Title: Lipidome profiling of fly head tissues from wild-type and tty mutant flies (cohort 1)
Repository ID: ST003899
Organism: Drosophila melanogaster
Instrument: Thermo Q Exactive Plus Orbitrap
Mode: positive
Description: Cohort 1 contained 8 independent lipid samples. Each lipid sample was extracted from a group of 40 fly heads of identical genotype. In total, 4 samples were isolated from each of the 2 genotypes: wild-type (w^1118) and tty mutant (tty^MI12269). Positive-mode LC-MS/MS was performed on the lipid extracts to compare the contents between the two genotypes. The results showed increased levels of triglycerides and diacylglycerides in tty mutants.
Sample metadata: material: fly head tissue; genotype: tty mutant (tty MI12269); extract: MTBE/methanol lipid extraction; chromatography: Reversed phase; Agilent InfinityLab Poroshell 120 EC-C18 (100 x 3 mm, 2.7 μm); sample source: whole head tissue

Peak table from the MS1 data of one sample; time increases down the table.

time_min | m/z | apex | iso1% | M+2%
15.55 | 916.796 | 1.2e5 | - | -
15.56 | 768.688 | 6.5e5 | - | -
15.56 | 852.766 | 5.7e5 | - | -
15.56 | 714.508 | 1.7e5 | - | -
15.57 | 804.697 | 5.5e5 | - | -
15.57 | 493.408 | 2.4e5 | - | -
15.57 | 829.653 | 2.4e5 | - | -
15.57 | 804.671 | 1.9e5 | - | -
15.57 | 730.674 | 1.7e5 | - | -
15.57 | 731.616 | 1.7e5 | - | -
15.57 | 732.618 | 1.3e5 | - | -
15.57 | 765.348 | 1.3e5 | - | -
15.57 | 495.432 | 1.3e5 | - | -
15.57 | 307.248 | 1.1e5 | - | -
15.58 | 830.797 | 1.6e5 | - | -
15.58 | 732.553 | 1.3e5 | - | -
15.58 | 870.729 | 1.2e5 | - | -
15.58 | 313.274 | 8.6e4 | - | -
15.59 | 608.671 | 1.4e5 | - | -
15.59 | 450.333 | 8.8e4 | - | -
15.60 | 882.733 | 5.4e5 | 70 | -
15.60 | 481.425 | 5.0e5 | - | -
15.60 | 853.769 | 4.5e5 | - | -
15.60 | 840.708 | 3.8e5 | 52 | -
15.60 | 743.542 | 1.8e5 | - | -
15.60 | 432.885 | 1.4e5 | - | -
15.61 | 519.441 | 6.2e5 | 36 | -
15.61 | 894.740 | 4.2e5 | - | -
15.61 | 890.781 | 4.0e5 | - | -
15.61 | 878.780 | 3.8e5 | 61 | -
15.61 | 853.847 | 1.5e5 | - | -
15.62 | 828.649 | 3.0e5 | - | -
15.62 | 783.647 | 2.5e5 | - | -
15.62 | 835.723 | 1.3e5 | - | -
15.63 | 829.711 | 4.4e5 | - | -
15.63 | 757.633 | 4.3e5 | 64 | -
15.63 | 507.441 | 2.5e5 | - | -
15.63 | 920.755 | 1.9e5 | - | -
15.63 | 445.278 | 8.6e4 | - | -
15.64 | 896.752 | 4.7e5 | - | -
15.64 | 865.795 | 1.9e5 | - | -
15.64 | 447.347 | 1.5e5 | - | -
15.64 | 491.410 | 9.6e4 | - | -
15.65 | 784.651 | 1.9e5 | - | -
15.65 | 416.243 | 7.1e4 | - | -
15.65 | 564.989 | 6.6e4 | - | -
15.66 | 828.707 | 6.8e5 | - | -
15.66 | 508.445 | 1.6e5 | - | -
15.66 | 563.916 | 1.5e5 | - | -
15.66 | 339.345 | 1.3e5 | - | -
15.66 | 650.006 | 1.3e5 | - | -
15.67 | 746.636 | 3.8e5 | - | -
15.67 | 821.663 | 2.1e5 | 64 | -
15.67 | 533.457 | 1.3e5 | - | -
15.67 | 464.293 | 1.3e5 | - | -
15.67 | 741.317 | 1.1e5 | - | -
15.67 | 770.687 | 9.7e4 | - | -
15.68 | 591.947 | 1.6e5 | - | -
15.69 | 307.248 | 1.8e5 | - | -
15.70 | 813.765 | 3.3e5 | - | -
15.70 | 867.784 | 2.2e5 | - | -
15.71 | 745.632 | 6.4e5 | - | -
15.71 | 767.367 | 1.7e5 | 56 | -
15.73 | 807.716 | 5.8e5 | - | -
15.73 | 870.739 | 3.2e5 | 71 | -
15.73 | 866.780 | 2.6e5 | - | -
15.73 | 766.010 | 1.4e5 | - | -
15.73 | 524.476 | 1.2e5 | - | -
15.74 | 796.702 | 2.4e5 | - | -
15.74 | 509.457 | 2.4e5 | - | -
15.74 | 926.816 | 1.9e5 | - | -
15.74 | 464.349 | 1.8e5 | - | -
15.74 | 392.288 | 1.8e5 | - | -
15.74 | 809.664 | 1.3e5 | - | -
15.74 | 749.665 | 1.9e5 | - | -
15.74 | 822.716 | 1.9e5 | - | -
15.74 | 793.416 | 1.8e5 | - | -
15.74 | 828.782 | 1.3e5 | - | -
15.75 | 869.741 | 5.1e5 | - | -
15.75 | 892.797 | 3.0e5 | 85 | -
15.75 | 854.800 | 1.5e5 | - | -
15.75 | 521.428 | 1.2e5 | - | -
15.76 | 897.757 | 4.2e5 | - | -
15.76 | 364.233 | 2.3e5 | - | -
15.76 | 523.463 | 2.3e5 | - | -
15.76 | 771.708 | 1.7e5 | - | -
15.76 | 450.333 | 1.2e5 | - | -
15.77 | 757.702 | 4.1e5 | - | -
15.77 | 594.944 | 2.2e5 | - | -
15.77 | 311.258 | 1.1e5 | - | -
15.77 | 459.424 | 9.0e4 | - | -
15.78 | 549.459 | 1.6e5 | - | -
15.78 | 549.479 | 1.3e5 | - | -
15.81 | 832.729 | 6.3e5 | - | -
15.81 | 791.994 | 1.4e5 | - | -
15.81 | 621.974 | 1.3e5 | - | -
15.81 | 775.681 | 2.6e5 | - | -
15.81 | 372.319 | 1.7e5 | - | -
15.83 | 822.735 | 6.8e5 | 20 | -
15.83 | 922.771 | 2.5e5 | - | -
